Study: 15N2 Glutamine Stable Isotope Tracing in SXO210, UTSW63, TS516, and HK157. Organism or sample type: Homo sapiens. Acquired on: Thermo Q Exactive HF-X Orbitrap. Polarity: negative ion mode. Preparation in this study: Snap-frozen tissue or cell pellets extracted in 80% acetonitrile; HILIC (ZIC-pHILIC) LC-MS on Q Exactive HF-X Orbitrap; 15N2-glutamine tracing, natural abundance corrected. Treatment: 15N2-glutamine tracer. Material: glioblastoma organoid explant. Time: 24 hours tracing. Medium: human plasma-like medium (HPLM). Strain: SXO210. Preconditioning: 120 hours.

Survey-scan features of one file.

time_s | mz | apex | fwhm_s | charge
68 | 171.103 | 1.5e6 | 11 | -
68 | 367.358 | 1.5e6 | 14 | -
68 | 309.153 | 1.4e6 | 10 | -
68 | 307.159 | 1.4e6 | 10 | -
68 | 473.219 | 1.3e6 | 7 | -
69 | 283.264 | 4.2e8 | 14 | 1
69 | 281.249 | 1.9e8 | 15 | 1
69 | 303.233 | 9.3e7 | 14 | 1
69 | 311.169 | 8.3e7 | 10 | 1
69 | 325.185 | 7.0e7 | 10 | 1
69 | 279.233 | 5.3e7 | 15 | -
69 | 265.148 | 5.0e7 | 9 | 1
69 | 339.200 | 4.4e7 | 10 | 1
69 | 305.249 | 3.6e7 | 14 | 1
69 | 297.153 | 3.3e7 | 10 | 1
69 | 275.169 | 2.3e7 | 10 | 1
69 | 277.185 | 7.1e6 | 10 | 1
69 | 309.280 | 5.9e6 | 12 | 1
69 | 291.200 | 5.4e6 | 9 | 1
69 | 309.175 | 3.5e6 | 8 | 1
69 | 819.520 | 3.4e6 | 7 | 1
69 | 771.520 | 3.4e6 | 8 | -
69 | 769.504 | 3.2e6 | 8 | 1
69 | 747.519 | 2.7e6 | 16 | -
69 | 267.233 | 2.5e6 | 16 | 1
69 | 353.201 | 2.3e6 | 8 | -
69 | 284.260 | 2.3e6 | 7 | -
69 | 367.159 | 1.8e6 | 10 | -
69 | 333.280 | 1.6e6 | 14 | -
69 | 351.221 | 1.4e6 | 10 | -
69 | 323.190 | 1.4e6 | 5 | -
69 | 516.030 | 1.3e6 | 11 | -
69 | 183.013 | 1.3e6 | 6 | -
70 | 293.180 | 1.5e7 | 9 | 1
70 | 236.096 | 8.9e6 | 10 | 1
70 | 255.311 | 3.8e6 | 6 | 1
70 | 255.159 | 3.2e6 | 6 | -
70 | 473.283 | 2.9e6 | 11 | 1
70 | 255.241 | 2.8e6 | 14 | -
70 | 239.060 | 1.7e6 | 17 | -
70 | 251.202 | 1.3e6 | 14 | -
71 | 105.960 | 6.9e6 | 10 | -
71 | 321.211 | 3.7e6 | 11 | 1
71 | 249.153 | 1.8e6 | 10 | -
71 | 346.033 | 1.7e6 | 11 | -
72 | 255.233 | 5.1e8 | 16 | 1
72 | 253.218 | 1.9e7 | 16 | 1
72 | 227.202 | 1.9e7 | 6 | 1
72 | 280.237 | 9.7e6 | 15 | 1
72 | 269.249 | 6.5e6 | 16 | 1
72 | 241.218 | 5.8e6 | 15 | 1
72 | 283.257 | 4.5e6 | 9 | 1
72 | 283.256 | 4.2e6 | 12 | 1
72 | 297.244 | 3.2e6 | 16 | -
72 | 778.578 | 3.1e6 | 20 | 1
72 | 283.351 | 2.7e6 | 11 | 1
72 | 225.207 | 1.6e6 | 14 | -
72 | 223.029 | 1.6e6 | 14 | -
72 | 271.228 | 1.5e6 | 28 | 1
72 | 281.336 | 1.4e6 | 15 | -
73 | 748.530 | 9.7e6 | 20 | 1
73 | 774.546 | 6.9e6 | 19 | 1
73 | 277.218 | 5.4e6 | 16 | -
73 | 776.562 | 3.7e6 | 21 | 1
73 | 746.515 | 2.8e6 | 17 | -
73 | 821.576 | 2.6e6 | 23 | -
73 | 767.544 | 2.5e6 | 20 | -
73 | 842.557 | 1.4e6 | 16 | 1
73 | 818.559 | 1.3e6 | 20 | -
73 | 460.764 | 1.3e6 | 17 | -
74 | 750.546 | 2.2e7 | 20 | 1
74 | 301.218 | 6.2e6 | 17 | 1
74 | 255.157 | 4.3e6 | 11 | 1
74 | 299.202 | 3.7e6 | 16 | 1
74 | 255.242 | 2.4e6 | 18 | -
74 | 772.530 | 2.3e6 | 20 | -
74 | 764.526 | 2.0e6 | 19 | -
74 | 162.983 | 1.8e6 | 16 | -
74 | 114.936 | 1.7e6 | 31 | -
74 | 790.541 | 1.3e6 | 19 | 1
76 | 227.202 | 2.3e7 | 7 | 1
76 | 225.186 | 5.3e6 | 16 | 1
76 | 269.213 | 2.8e6 | 14 | -
76 | 255.227 | 2.4e6 | 11 | -
76 | 433.333 | 2.2e6 | 27 | -
76 | 283.275 | 1.5e6 | 19 | -
76 | 299.259 | 1.5e6 | 19 | -
76 | 255.243 | 1.3e6 | 9 | -
78 | 722.514 | 4.4e6 | 20 | 1
78 | 213.186 | 2.1e6 | 15 | -
78 | 193.090 | 1.5e6 | 11 | -
78 | 736.530 | 1.3e6 | 20 | 1
78 | 223.170 | 1.3e6 | 14 | -
79 | 293.176 | 3.0e7 | 16 | 1
79 | 236.106 | 1.2e7 | 15 | 1
79 | 199.171 | 1.1e7 | 15 | 1
79 | 297.148 | 5.4e6 | 15 | 1
79 | 766.541 | 5.1e6 | 21 | -
79 | 221.155 | 4.9e6 | 15 | 1
79 | 669.460 | 4.6e6 | 18 | 1
